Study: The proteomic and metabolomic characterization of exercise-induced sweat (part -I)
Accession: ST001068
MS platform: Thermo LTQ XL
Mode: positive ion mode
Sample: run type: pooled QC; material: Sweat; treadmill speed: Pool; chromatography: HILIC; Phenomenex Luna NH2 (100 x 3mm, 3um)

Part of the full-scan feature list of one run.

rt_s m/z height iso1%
613 87.091 2.0e5 -
613 72.081 1.9e5 -
616 130.158 1.6e5 -
618 186.889 1.9e5 -
620 72.081 1.9e5 -
621 73.076 1.5e5 -
621 75.100 1.5e5 -
623 72.080 1.4e5 -
625 86.096 2.4e5 -
626 186.863 2.0e5 -
627 76.039 1.5e5 -
629 194.118 1.8e5 -
631 186.892 1.6e5 -
632 75.100 1.7e5 -
635 76.039 1.8e5 -
635 186.876 2.2e5 -
636 86.096 2.3e5 -
637 90.055 7.4e5 -
637 166.086 3.1e5 -
637 76.039 2.5e5 -
639 102.034 1.7e5 -
640 72.081 2.0e5 -
643 167.012 7.7e6 5
643 255.944 5.4e5 -
643 102.033 2.2e5 -
643 171.992 3.2e5 -
643 90.525 2.3e5 -
644 125.986 2.6e6 -
644 213.018 5.7e5 -
644 88.075 1.0e6 -
644 74.060 7.9e5 -
644 90.091 7.3e5 -
644 124.086 2.5e5 -
644 87.091 1.6e5 -
644 100.112 1.8e6 -
644 195.122 5.5e5 -
644 212.149 2.1e5 -
645 61.039 1.3e6 -
645 115.086 1.1e6 -
645 186.018 4.5e5 -
